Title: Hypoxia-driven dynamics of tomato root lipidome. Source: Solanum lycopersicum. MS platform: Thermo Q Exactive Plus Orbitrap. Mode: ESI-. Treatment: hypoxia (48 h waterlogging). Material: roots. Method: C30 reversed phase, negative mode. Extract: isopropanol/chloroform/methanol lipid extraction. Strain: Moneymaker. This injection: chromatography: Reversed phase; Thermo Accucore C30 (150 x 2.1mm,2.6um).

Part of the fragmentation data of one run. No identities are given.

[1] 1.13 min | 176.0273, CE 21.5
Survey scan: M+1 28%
59.0124 81
60.0156 37
68.9996 46
69.0038 192
71.0123 155
72.0157 143
86.0314 20
87.0073 106
88.0107 78
115.0024 442
116.0057 832
117.0064 61
147.9635 36
162.0315 50
176.0273 999

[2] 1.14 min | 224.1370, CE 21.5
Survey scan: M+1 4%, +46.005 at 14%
166.0626 16
167.0659 28
195.1386 8
196.1419 96
224.1371 999

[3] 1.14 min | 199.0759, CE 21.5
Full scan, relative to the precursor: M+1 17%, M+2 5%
59.0123 18
87.0434 8
93.0331 383
96.9247 14
101.0594 35
110.9416 47
137.0959 17
142.0620 11
154.9320 12
155.1068 130
155.1434 8
156.8938 14
181.0869 9
199.0760 999

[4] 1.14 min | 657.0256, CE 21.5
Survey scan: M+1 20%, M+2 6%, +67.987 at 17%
61.9869 999
71.0125 26
72.9916 146
99.0072 85
115.0025 21
127.0023 45
204.0156 24
263.1306 36
611.1193 43

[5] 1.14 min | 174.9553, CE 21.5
59.0124 114
71.0124 245
85.0281 21
87.0073 138
113.0230 20
115.0024 999
146.9601 74

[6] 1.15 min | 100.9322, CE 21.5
68.9155 7
100.9322 999

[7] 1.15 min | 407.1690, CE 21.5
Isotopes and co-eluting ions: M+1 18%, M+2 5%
68.9943 68
69.0045 55
112.9843 999

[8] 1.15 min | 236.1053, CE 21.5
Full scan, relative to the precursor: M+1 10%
68.9565 17
192.1152 16
218.0944 11
221.1499 8
236.1053 999

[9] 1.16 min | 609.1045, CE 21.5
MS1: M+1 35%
67.6799 58
537.0826 16
609.1044 999

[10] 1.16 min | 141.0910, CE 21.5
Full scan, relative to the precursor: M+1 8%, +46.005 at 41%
99.0801 66
123.0801 14
141.0909 999

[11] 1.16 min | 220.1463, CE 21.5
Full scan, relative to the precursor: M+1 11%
69.0331 23
71.0487 39
121.0282 24
134.0360 19
147.0077 7
149.0962 21
177.0914 33
220.1465 999

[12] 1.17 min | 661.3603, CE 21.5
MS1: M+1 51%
59.0124 87
101.0593 93
115.0023 24
157.0129 40
158.9746 42
175.0239 737
223.1700 864
265.1494 25
267.1604 999
333.1711 58
393.1919 39

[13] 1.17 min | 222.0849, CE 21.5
69.0330 133
71.0489 237
72.0520 159
121.0282 126
122.0315 132
135.0396 133
150.0992 198
162.8926 124
166.0625 319
178.0945 241
190.8879 111
195.1384 759
208.1417 100
222.0848 999

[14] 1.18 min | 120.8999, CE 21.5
94.0282 196
108.0197 188
120.8998 999

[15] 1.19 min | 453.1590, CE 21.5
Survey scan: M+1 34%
71.0568 118
99.9248 30
100.9322 229
112.9844 33
115.9194 413
141.1436 23
158.9745 999

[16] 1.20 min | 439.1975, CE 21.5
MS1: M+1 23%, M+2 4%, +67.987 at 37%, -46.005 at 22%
112.9842 33
115.0023 44
144.9223 21
175.0239 999
205.1595 49
331.1915 27
333.1711 175
393.1923 92
394.1026 42

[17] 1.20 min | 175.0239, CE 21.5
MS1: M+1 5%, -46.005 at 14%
59.0124 106
71.0124 236
85.0283 29
87.0073 137
113.0231 21
115.0023 999
146.9601 636
175.0239 759

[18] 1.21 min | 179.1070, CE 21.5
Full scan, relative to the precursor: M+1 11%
179.0740 8
179.0807 5
179.1069 999
179.1401 8

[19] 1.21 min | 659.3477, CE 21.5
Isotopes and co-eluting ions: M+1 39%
69.0137 29
265.1479 999

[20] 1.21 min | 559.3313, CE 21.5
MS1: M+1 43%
69.5672 25
265.1480 999

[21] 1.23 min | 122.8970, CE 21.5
95.0122 915
109.9439 741
122.8970 999

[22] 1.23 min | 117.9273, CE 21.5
99.9244 425
100.9245 97
101.9230 28
117.9273 999

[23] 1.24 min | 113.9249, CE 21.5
60.0742 14
68.9943 439
69.9976 357
88.9879 12
97.9298 103
113.9249 999

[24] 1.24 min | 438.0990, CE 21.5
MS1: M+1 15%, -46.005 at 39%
99.9243 231
100.9323 269
112.9844 45
115.9194 556
116.9272 187
123.1367 25
144.9223 848
145.9299 37
152.8230 26
153.9687 24
171.9459 72
219.1136 220
220.1172 92
278.7768 35
320.0725 60
358.0874 225
393.1017 999

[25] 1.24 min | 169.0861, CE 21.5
71.0486 27
97.0643 24
125.0592 32
125.0959 999
141.0912 22
169.0861 330

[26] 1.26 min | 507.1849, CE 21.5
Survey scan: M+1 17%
68.9943 82
112.9843 999

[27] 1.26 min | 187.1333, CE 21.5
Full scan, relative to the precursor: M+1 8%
59.0124 57
87.0438 11
97.9296 6
98.9916 7
113.9248 12
115.9193 7
125.0959 201
126.0994 8
128.8804 7
129.0541 10
132.9952 7
141.1274 160
143.1067 22
143.8983 14
158.8918 18
159.8929 23
169.0858 11
187.1332 999

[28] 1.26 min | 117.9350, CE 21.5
73.0700 22
99.9244 999
100.9245 262
101.9231 115
101.9285 27

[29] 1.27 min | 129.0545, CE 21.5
57.0331 660
67.0174 497
84.9837 351
85.0282 814
89.1122 304
99.9246 520
101.0231 371
129.0546 999

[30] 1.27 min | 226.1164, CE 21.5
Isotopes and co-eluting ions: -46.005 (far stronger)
96.9917 92
112.9844 46
179.1070 87
180.1103 999
182.1627 67
205.1712 23

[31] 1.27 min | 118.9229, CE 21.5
69.0208 521
92.9192 23
100.9243 27
111.9421 18
118.9229 999

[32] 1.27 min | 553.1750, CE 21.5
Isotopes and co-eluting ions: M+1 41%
70.8823 155
100.9318 146
112.9843 38
115.9193 396
156.9806 34
158.9745 999
224.2596 33
265.1461 38
270.3204 32
401.1021 39
509.1266 37

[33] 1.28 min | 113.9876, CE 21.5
61.9155 27
68.9943 999
69.9976 857
97.9299 294
113.9879 173

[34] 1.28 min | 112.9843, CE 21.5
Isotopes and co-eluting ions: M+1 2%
68.9942 999
112.9843 92

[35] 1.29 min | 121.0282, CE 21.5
70.0007 12
70.0048 50
121.0282 999

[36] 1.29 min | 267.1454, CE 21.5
59.0117 201
68.9884 100
101.0592 36
141.0909 86
197.1536 20
210.0893 333
223.1700 999
225.1494 43
239.1648 29
249.1492 29

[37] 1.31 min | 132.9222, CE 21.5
100.9321 68
115.9194 999
116.9195 41
132.9222 195

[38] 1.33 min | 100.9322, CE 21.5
99.9244 409
100.9035 6
100.9246 519
100.9322 999
101.0594 13

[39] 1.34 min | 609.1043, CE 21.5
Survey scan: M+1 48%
67.6799 58
70.1407 19
112.9838 7
537.0881 15
609.1041 999

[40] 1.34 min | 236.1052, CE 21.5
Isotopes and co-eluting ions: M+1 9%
103.9189 10
176.0247 10
177.0911 8
178.0397 12
192.1149 17
195.1024 5
218.0944 8
236.1052 999

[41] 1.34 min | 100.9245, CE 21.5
99.9244 395
100.9246 485
100.9322 999
101.0227 8
101.0595 13

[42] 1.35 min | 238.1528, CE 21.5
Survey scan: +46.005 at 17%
101.0593 42
154.0624 151
167.1428 27
178.0944 29
180.1101 34
182.0581 21
195.1384 999
238.1528 356

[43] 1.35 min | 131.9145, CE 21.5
99.9244 106
100.9324 63
115.9194 999

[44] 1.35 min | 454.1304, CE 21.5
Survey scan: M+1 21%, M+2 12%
53.0008 78
69.0649 67
99.9243 745
100.9322 302
115.9195 439
144.9222 563
183.1126 74
287.3378 70
336.0511 87
409.1335 999

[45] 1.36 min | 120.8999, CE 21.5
70.0285 706
70.0330 999
94.0293 163

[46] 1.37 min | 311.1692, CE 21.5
139.1117 254
171.1018 978
185.1173 81
193.1227 85
201.1127 196
211.1341 81
275.2021 121
293.2124 707
311.1701 999

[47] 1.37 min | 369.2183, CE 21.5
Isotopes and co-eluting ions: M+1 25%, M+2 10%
63.9483 47
68.9942 104
112.9843 999
115.1149 43
162.8925 79
179.1051 53
233.1654 92
295.1794 89

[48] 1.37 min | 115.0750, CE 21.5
68.9942 106
97.9299 47
99.0437 24
99.9243 999
115.0753 87

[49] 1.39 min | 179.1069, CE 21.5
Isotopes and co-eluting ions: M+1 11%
71.0560 5
179.1069 999

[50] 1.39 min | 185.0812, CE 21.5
52.9826 47
61.0609 40
76.9710 41
106.9462 43
110.0985 35
123.0801 47
125.0956 61
140.8985 131
141.0910 742
156.8939 156
167.0702 41
180.0837 42
185.0812 999

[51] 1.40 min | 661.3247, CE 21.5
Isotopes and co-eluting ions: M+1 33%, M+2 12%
265.1479 999
266.1508 85

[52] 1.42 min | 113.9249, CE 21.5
68.9943 428
69.9976 351
97.9300 135
113.9249 999

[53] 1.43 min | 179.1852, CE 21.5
69.0066 999

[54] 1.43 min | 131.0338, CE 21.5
85.0642 154
87.0438 319
99.9244 540
113.9249 999
131.0341 122

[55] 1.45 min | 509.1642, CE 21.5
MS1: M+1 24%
68.9942 79
112.9842 999

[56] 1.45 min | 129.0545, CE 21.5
57.0330 608
67.0175 493
84.9835 460
85.0282 618
99.9244 999
122.9858 270
122.9957 222
129.0545 779

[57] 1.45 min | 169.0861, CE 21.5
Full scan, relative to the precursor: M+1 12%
125.0595 32
125.0959 999
141.0000 21
141.0910 25
169.0862 375

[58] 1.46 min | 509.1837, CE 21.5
68.9943 75
112.9842 999

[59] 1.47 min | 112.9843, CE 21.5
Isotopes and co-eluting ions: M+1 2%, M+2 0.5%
68.9943 999
112.9842 90

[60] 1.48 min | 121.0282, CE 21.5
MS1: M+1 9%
51.0235 7
70.0036 78
83.9106 6
94.0283 19
121.0282 999

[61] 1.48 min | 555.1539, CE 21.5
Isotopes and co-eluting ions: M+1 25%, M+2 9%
100.9322 128
115.9195 302
158.9745 999
159.9747 71
509.2952 62

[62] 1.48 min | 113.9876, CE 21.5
68.9943 999
69.9976 891
97.9300 363
113.9877 119

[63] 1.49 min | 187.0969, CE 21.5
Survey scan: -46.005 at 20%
59.0122 29
98.9377 30
99.9243 50
112.1438 16
113.9247 53
115.9195 25
116.9273 26
125.0960 482
126.0992 26
141.1275 32
142.8972 43
143.1066 35
143.8976 52
158.8919 45
159.8928 76
187.0969 999

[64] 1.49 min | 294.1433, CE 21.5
66.0937 12
71.0124 26
72.0075 20
92.0873 12
193.1738 14
200.8581 29
221.1532 71
222.1577 267
230.8915 13
236.1056 107
237.1088 364
276.2051 109
294.1429 999

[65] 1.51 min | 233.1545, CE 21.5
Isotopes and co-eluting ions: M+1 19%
57.0331 17
72.9916 10
83.0487 18
85.0280 10
99.0076 41
103.0389 13
111.0079 13
129.0182 41
141.8700 8
145.0126 13
188.9413 15
233.1543 999

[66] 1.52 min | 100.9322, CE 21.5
99.9243 360
100.8956 5
100.9024 8
100.9246 385
100.9322 999
100.9656 7
101.0594 8

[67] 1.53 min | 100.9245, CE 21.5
68.9865 118
68.9907 73
83.9292 17
100.9246 999

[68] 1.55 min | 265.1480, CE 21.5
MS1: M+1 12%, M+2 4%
96.9584 14
265.1479 999

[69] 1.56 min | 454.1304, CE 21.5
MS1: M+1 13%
57.9737 54
72.0134 49
99.9244 741
100.9322 147
115.8459 53
115.9191 330
116.9275 81
144.9225 541
286.7021 54
409.1328 999
420.1415 51

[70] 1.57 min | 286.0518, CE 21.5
75.0786 47
99.9245 217
115.9195 369
115.9268 67
116.9271 286
208.0145 57
240.0457 54
242.0613 257
251.7891 47
257.0493 56
260.0725 999
275.0950 50
286.0512 111

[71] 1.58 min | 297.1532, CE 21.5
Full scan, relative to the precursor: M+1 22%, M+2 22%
87.0075 7
129.0547 13
144.9218 8
183.0116 8
235.1705 13
253.1435 7
297.1528 999

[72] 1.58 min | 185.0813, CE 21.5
99.0802 37
123.0803 48
125.0957 84
140.8989 146
141.0909 740
156.8941 247
185.0812 999

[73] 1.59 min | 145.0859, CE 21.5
83.0488 24
99.9243 88
100.9322 733
101.0593 24
101.9325 82
115.9194 999
116.9194 96
116.9272 53

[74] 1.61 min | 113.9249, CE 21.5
68.9943 240
69.9976 235
97.9299 119
113.9249 999
